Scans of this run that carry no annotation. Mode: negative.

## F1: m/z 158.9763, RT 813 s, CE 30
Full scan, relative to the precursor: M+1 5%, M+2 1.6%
mz,intensity
130.985,7
116.922,4
115.922,100
115.077,3
101.025,3
97.067,12
97.030,3
57.034,4

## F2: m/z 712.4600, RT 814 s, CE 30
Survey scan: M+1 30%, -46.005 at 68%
mz,intensity
712.452,7
591.164,6
402.280,6
320.077,7
281.212,100
269.700,6
269.212,32
267.233,86
255.233,46
202.940,5
172.167,7
136.930,7
70.053,12
61.988,13
53.937,6

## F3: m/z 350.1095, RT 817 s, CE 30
mz,intensity
284.267,7
283.264,42
68.930,4
68.928,17
61.988,100

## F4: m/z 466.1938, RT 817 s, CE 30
mz,intensity
437.401,4
378.380,4
322.994,5
267.838,4
205.160,8
164.102,4
90.013,4
61.988,100
51.989,3

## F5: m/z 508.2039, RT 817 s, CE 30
mz,intensity
307.931,9
305.071,10
293.750,7
123.972,10
68.982,68
61.988,100

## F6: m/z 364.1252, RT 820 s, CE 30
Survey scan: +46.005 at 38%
mz,intensity
226.759,6
204.174,5
175.788,6
148.028,6
106.853,7
61.988,100

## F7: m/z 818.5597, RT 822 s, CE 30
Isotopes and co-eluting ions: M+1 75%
mz,intensity
661.790,6
583.449,5
575.277,6
279.233,100
271.228,30
250.749,5
230.861,4
203.175,4
168.044,5
164.961,4
121.942,4
67.049,5
61.988,5

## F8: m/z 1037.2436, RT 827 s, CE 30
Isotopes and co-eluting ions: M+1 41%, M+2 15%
mz,intensity
873.382,87
728.153,100
574.102,99
249.925,92
104.875,88

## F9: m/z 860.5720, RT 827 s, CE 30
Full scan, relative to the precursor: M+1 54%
mz,intensity
703.194,12
689.923,11
637.979,10
583.802,10
544.407,10
307.227,13
295.228,21
293.213,79
281.248,100
279.233,19
255.233,19
242.027,9
225.831,9
165.168,11
131.056,9
125.001,9
95.959,12
90.014,10
87.947,10

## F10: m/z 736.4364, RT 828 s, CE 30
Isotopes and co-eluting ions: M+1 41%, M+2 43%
mz,intensity
700.455,9
664.614,8
494.032,8
404.287,9
315.157,8
271.728,8
269.213,100
267.262,10
255.233,63
218.953,7

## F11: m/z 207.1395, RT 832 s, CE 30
mz,intensity
207.139,100
187.000,5
163.005,6
162.984,45
142.993,2
139.002,3
118.994,13

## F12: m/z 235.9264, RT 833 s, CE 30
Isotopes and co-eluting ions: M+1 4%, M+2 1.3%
mz,intensity
223.111,5
214.994,6
196.789,5
191.108,7
168.028,5
164.141,5
163.953,5
152.998,11
151.833,5
146.940,37
139.897,5
123.947,31
109.138,5
104.929,8
103.921,100
87.926,25
87.009,8
85.112,5
70.945,9
61.988,8

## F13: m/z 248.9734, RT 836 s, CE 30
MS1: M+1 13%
mz,intensity
248.973,100
112.987,22

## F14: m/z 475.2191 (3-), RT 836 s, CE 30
mz,intensity
1009.712,52
923.946,45
834.660,45
786.783,48
767.742,41
754.142,45
408.686,52
352.435,42
323.861,45
229.761,45
179.903,38
171.993,44
156.412,42
153.871,42
114.512,46
112.987,100
111.535,39

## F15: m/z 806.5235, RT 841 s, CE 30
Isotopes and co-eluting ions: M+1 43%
mz,intensity
670.291,4
594.512,3
462.879,3
426.799,3
281.249,38
257.176,28
186.899,3
168.044,4
145.052,6
127.041,4
125.121,3
83.051,100

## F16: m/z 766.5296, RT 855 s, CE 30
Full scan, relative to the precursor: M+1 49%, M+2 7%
mz,intensity
548.225,4
255.233,100
243.197,31
227.202,17
168.044,5

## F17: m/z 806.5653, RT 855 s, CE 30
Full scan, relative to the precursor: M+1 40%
mz,intensity
799.189,4
647.734,3
638.111,3
621.645,4
498.743,3
416.129,3
391.821,3
389.742,3
327.233,4
303.844,3
299.259,25
283.243,6
281.249,100
271.228,18
267.233,48
257.212,19
257.175,5
176.226,3
168.044,3
83.051,11

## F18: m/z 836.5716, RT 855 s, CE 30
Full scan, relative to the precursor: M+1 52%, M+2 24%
mz,intensity
576.468,4
295.228,28
255.233,100
168.044,4
112.986,4
78.959,4
69.089,23
61.988,3

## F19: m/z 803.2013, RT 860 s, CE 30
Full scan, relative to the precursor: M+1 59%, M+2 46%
mz,intensity
671.178,27
624.894,28
574.946,25
393.392,24
379.117,24
299.080,24
297.242,29
292.221,25
281.248,40
223.029,60
165.042,100
97.012,25
61.988,25

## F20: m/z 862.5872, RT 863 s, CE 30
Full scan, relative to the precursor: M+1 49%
mz,intensity
295.228,42
281.249,100
168.044,4
112.987,3

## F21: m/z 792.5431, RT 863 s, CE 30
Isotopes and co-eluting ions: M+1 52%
mz,intensity
770.900,6
673.070,6
631.571,6
414.437,6
414.408,6
376.058,6
344.129,7
283.264,9
281.249,57
275.192,7
271.228,32
269.212,12
255.233,40
253.217,100
243.196,13
215.056,6
208.824,7
78.959,7
73.918,5
65.918,6

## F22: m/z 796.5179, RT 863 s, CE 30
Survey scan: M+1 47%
mz,intensity
557.209,23
281.249,100
111.955,21
90.103,27
62.001,22
61.988,28

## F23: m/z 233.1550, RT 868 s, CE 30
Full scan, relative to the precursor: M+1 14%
mz,intensity
233.155,100
164.958,1
96.971,2
83.051,1

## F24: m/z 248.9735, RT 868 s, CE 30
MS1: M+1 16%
mz,intensity
248.973,100
112.987,23

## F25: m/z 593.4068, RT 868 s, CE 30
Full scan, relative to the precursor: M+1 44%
mz,intensity
483.515,77
435.843,78
396.253,74
366.075,100
289.003,79
273.153,69
269.880,77
265.897,73
221.930,83
221.827,75
188.157,81

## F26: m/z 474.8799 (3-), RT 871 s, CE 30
mz,intensity
1334.422,17
1089.644,23
1007.993,21
986.913,20
969.162,22
908.263,23
421.093,19
266.005,18
230.344,21
227.496,19
213.686,18
169.273,18
145.051,17
135.491,19
135.367,18
131.001,16
112.987,100
111.513,20
108.272,19

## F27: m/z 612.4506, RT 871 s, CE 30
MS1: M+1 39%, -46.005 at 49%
mz,intensity
545.314,24
451.091,20
206.781,16
128.128,17
99.010,89
71.895,16
61.988,100
57.973,15
56.060,17

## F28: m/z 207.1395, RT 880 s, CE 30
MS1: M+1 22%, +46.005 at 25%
mz,intensity
207.140,100
186.999,6
166.993,4
163.005,4
162.984,49
139.002,2
118.994,11
103.921,3
92.997,2

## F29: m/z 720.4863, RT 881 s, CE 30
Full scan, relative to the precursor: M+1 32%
mz,intensity
626.794,7
617.697,7
596.585,10
528.913,8
253.217,100
242.942,7
204.029,7
199.171,65
198.877,8
168.095,6

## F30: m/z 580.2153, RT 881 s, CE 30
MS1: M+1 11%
mz,intensity
255.233,100
99.927,3
61.988,5

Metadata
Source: Homo sapiens
Instrument: Thermo Q Exactive Orbitrap
Sample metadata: material: pancreatic cancer cells; extract: methanol/MTBE/water lipid extraction (upper MTBE phase); strain: MiaPaCa-2; chromatography: Reversed phase; Cadenza CD-C18 HPLC column (3.0 μm) 2.0 mm i.d. x 150 mm length (Imtakt, CD025)
Dataset: The effects of cystine limitation stress adaptation (CLSA) to lipidomics changes in pancreatic cancer cells
